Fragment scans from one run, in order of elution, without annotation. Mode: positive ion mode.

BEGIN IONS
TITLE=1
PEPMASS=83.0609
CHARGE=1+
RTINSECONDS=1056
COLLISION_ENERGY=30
83.0609 999
56.0501 40
55.0548 6
END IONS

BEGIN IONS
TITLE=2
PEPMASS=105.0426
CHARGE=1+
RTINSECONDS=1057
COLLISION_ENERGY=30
61.0847 999
101.1084 953
END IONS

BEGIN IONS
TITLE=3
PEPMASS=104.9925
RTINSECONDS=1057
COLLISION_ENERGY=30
103.0545 999
61.0848 758
79.0546 753
97.9870 679
62.8932 538
102.0207 538
END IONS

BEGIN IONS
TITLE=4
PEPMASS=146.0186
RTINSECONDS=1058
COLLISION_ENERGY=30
57.0342 999
87.0444 671
128.0709 438
56.0502 404
END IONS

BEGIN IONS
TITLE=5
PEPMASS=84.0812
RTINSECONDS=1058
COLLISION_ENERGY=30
84.0813 999
56.0501 172
67.0548 21
55.0549 17
END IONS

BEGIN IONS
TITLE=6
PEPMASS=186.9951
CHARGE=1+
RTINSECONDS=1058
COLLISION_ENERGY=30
104.9927 999
END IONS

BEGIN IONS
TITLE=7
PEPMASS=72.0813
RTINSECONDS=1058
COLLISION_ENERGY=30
72.0813 999
55.0549 203
57.0579 66
70.0657 14
END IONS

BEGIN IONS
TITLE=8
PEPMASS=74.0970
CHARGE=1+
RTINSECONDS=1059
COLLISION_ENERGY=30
74.0970 999
56.0501 36
57.0341 18
END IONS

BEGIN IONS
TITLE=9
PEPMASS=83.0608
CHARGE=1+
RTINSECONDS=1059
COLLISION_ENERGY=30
83.0609 999
56.0501 39
END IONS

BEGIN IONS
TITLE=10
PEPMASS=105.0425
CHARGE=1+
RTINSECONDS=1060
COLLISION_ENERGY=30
61.0847 999
68.9825 971
END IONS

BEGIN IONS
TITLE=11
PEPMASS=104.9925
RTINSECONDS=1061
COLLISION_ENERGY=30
79.0545 999
94.0095 931
51.0775 878
END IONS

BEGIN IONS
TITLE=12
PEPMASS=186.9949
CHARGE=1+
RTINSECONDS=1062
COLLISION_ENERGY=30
104.9925 999
END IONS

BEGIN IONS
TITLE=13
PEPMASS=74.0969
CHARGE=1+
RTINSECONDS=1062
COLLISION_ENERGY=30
74.0970 999
56.0501 40
57.0341 22
END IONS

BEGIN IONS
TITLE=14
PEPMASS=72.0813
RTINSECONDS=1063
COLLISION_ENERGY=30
72.0813 999
55.0549 217
57.0579 64
70.0656 15
END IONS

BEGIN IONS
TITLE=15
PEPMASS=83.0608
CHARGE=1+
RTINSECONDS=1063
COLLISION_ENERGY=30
83.0609 999
56.0501 42
55.0548 7
END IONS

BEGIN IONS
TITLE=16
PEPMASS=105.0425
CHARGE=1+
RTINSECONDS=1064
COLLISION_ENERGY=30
61.0848 999
103.0544 929
81.0438 819
END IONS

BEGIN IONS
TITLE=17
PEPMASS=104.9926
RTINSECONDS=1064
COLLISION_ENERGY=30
61.0848 999
59.0692 855
92.9175 773
97.0051 720
END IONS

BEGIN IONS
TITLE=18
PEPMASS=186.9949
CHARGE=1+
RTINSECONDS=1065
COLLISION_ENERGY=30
104.9925 999
END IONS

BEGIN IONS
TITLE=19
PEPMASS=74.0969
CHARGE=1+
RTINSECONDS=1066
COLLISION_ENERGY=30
74.0970 999
56.0501 38
57.0341 21
57.0453 6
END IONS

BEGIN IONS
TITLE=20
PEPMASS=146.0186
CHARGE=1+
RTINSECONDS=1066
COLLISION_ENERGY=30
57.0342 999
87.0445 644
56.0501 440
128.0704 402
127.9446 257
121.1084 255
END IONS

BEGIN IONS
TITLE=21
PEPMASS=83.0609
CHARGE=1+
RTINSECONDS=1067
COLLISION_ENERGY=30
83.0609 999
56.0501 40
END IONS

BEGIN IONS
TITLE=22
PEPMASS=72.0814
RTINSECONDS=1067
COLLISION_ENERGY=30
72.0814 999
55.0549 219
57.0580 70
70.0657 15
56.0501 11
END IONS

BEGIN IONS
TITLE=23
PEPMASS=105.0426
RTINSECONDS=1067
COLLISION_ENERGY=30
79.0546 999
61.0847 741
69.0810 696
84.9969 659
END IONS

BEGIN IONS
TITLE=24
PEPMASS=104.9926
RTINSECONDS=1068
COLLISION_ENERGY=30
79.0547 999
60.0814 937
59.0692 900
85.8875 845
103.0543 827
104.9924 800
99.0925 636
END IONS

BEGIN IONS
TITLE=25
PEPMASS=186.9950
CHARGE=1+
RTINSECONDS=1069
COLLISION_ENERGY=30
104.9926 999
END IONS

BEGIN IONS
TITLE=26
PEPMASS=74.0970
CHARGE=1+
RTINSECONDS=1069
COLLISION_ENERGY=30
74.0970 999
56.0501 39
57.0341 17
END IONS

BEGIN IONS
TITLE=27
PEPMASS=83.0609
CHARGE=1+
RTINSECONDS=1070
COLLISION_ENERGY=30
83.0609 999
56.0501 42
END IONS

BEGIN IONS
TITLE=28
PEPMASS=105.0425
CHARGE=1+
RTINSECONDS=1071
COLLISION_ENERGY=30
95.6989 999
103.0545 869
90.7338 640
END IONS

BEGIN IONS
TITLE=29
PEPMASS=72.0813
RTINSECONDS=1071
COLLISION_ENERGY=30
72.0813 999
55.0549 221
57.0579 73
70.0657 15
END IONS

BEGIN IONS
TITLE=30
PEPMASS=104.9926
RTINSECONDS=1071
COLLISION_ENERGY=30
79.0546 999
103.0541 830
72.0397 673
61.0846 622
88.0987 530
61.9276 502
END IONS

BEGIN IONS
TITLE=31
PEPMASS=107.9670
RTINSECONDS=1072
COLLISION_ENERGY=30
81.0452 999
80.0500 662
END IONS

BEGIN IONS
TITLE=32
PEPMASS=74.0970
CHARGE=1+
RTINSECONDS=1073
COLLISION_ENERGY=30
74.0970 999
56.0501 34
57.0341 19
END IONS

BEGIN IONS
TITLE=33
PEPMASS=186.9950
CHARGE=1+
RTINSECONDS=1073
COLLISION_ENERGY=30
104.9926 999
END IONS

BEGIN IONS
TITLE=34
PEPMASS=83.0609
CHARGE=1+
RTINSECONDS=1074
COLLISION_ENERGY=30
83.0609 999
56.0501 45
55.0549 6
END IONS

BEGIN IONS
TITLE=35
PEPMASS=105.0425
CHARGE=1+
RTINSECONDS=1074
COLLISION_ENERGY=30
79.0546 999
56.9709 856
51.0808 776
END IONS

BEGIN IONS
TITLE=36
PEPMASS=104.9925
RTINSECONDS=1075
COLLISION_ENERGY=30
82.5216 999
69.7138 866
60.1370 846
94.4637 744
92.0277 743
END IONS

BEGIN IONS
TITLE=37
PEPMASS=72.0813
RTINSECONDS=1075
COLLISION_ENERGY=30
72.0814 999
55.0549 219
57.0580 66
70.0657 18
56.0501 11
END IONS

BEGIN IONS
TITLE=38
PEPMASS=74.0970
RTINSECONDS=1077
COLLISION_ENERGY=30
74.0970 999
56.0501 36
57.0341 20
END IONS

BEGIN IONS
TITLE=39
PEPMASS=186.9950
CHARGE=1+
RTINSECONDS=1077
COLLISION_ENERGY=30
104.9925 999
END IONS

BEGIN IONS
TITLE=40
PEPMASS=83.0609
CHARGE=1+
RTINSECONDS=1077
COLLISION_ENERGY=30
83.0609 999
56.0502 43
END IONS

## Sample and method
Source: Mus musculus
Instrument: Thermo Q Exactive HF-X Orbitrap
Study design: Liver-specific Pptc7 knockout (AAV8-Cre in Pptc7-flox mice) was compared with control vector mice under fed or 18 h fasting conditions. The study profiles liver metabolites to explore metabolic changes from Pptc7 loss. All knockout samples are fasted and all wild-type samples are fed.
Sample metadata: genotype: hepatic Pptc7 knockout; treatment: fasting 18 h; material: Liver; extract: acetonitrile/methanol/water 4/4/2; method: HILIC positive mode
Title: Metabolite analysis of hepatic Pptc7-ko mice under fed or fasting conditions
